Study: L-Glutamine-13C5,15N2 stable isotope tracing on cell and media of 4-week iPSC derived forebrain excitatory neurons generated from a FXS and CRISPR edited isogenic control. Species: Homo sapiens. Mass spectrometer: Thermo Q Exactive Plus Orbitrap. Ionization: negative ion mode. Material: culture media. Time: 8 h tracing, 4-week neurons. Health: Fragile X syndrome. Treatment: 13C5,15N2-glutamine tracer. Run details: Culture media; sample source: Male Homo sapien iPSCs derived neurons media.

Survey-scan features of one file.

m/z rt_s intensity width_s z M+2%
202.048 402 9.4e5 20 - -
186.086 402 6.9e5 16 - -
106.044 402 1.7e5 7 - -
399.097 403 2.0e5 13 1 -
389.143 403 1.3e5 11 1 -
105.018 404 3.1e5 23 - -
232.925 404 2.5e5 24 - -
265.044 404 2.3e5 14 1 -
391.155 404 2.1e5 15 1 -
134.060 404 1.7e5 11 - -
133.065 404 1.3e5 39 - -
150.055 405 1.3e5 17 - -
242.041 407 2.7e5 21 - -
121.029 411 7.9e5 43 - -
76.003 411 7.4e5 9 - -
95.979 411 2.9e5 169 - -
223.074 411 2.9e5 13 - -
189.089 411 1.7e5 6 - -
170.072 411 1.7e5 11 - -
221.068 411 1.6e5 6 - -
199.098 411 1.6e5 14 - -
175.098 411 1.5e5 9 - -
211.062 411 1.4e5 9 - -
167.045 411 1.4e5 9 - -
195.052 411 1.4e5 9 - -
129.045 411 1.3e5 6 - -
94.003 412 7.5e5 9 - -
117.020 412 6.9e5 7 - -
96.976 412 2.2e5 64 - -
108.032 412 2.0e5 11 - -
216.052 412 1.8e5 9 - -
173.957 412 1.7e5 54 - -
141.020 412 1.6e5 7 - -
174.030 412 1.5e5 6 - -
121.003 412 1.5e5 6 - -
165.066 412 1.4e5 27 - -
199.081 412 1.3e5 7 - -
76.969 414 7.9e5 187 - -
180.077 414 3.3e5 13 - -
119.035 414 2.1e5 7 - -
102.055 414 2.0e5 75 - -
220.084 414 1.9e5 12 - -
360.131 414 1.7e5 13 - -
162.959 415 1.8e5 17 - -
80.010 415 1.4e5 16 - -
239.140 417 1.3e5 60 - -
117.020 421 5.4e5 7 - -
366.109 421 4.5e5 10 - -
71.012 421 4.2e5 16 - -
119.035 421 1.9e5 7 - -
163.069 421 1.2e5 9 - -
93.028 421 1.2e5 13 - -
113.023 422 5.3e5 20 - -
143.035 422 2.5e5 10 - -
186.067 422 1.8e5 7 - -
141.020 422 1.5e5 7 - -
208.062 422 1.4e5 7 - -
199.098 422 1.4e5 11 - -
199.081 422 1.4e5 14 - -
189.089 422 1.2e5 9 - -
312.122 422 1.2e5 4 - -
91.039 424 1.6e5 47 - -
83.013 424 1.4e5 49 - -
139.014 425 1.6e5 20 - -
323.079 427 2.6e5 16 - -
257.819 427 2.4e5 3 - -
255.822 427 2.1e5 5 - -
270.946 428 2.3e5 7 - -
272.944 428 2.1e5 7 - -
260.980 430 9.1e5 10 1 -
258.982 431 9.4e5 10 - -
195.810 431 9.3e5 11 - -
117.020 431 6.0e5 7 - -
199.804 431 5.8e5 11 - -
173.008 431 4.0e5 16 - -
323.038 431 3.0e5 6 - -
134.046 431 2.5e5 29 - -
109.003 431 2.3e5 4 - -
111.008 431 2.1e5 33 - -
182.056 431 2.1e5 27 - -
231.089 431 1.9e5 10 - -
208.985 431 1.8e5 7 - -
186.067 431 1.7e5 9 - -
134.864 431 1.7e5 23 - -
226.012 431 1.5e5 10 - -
167.836 431 1.5e5 7 - -
130.050 431 1.4e5 7 - -
319.007 431 4.1e5 7 1 33
160.841 432 1.0e6 19 - -
283.030 432 9.5e5 7 1 -
167.020 432 4.3e5 9 - -
164.835 432 3.0e5 13 - -
142.998 432 2.6e5 19 - -
252.884 432 2.4e5 9 - -
169.833 432 1.9e5 14 - -
201.802 432 1.4e5 7 - -
361.008 433 3.4e5 7 1 -
282.034 433 2.4e5 6 - -
260.998 434 9.3e5 5 1 95
163.024 434 4.3e5 9 - -
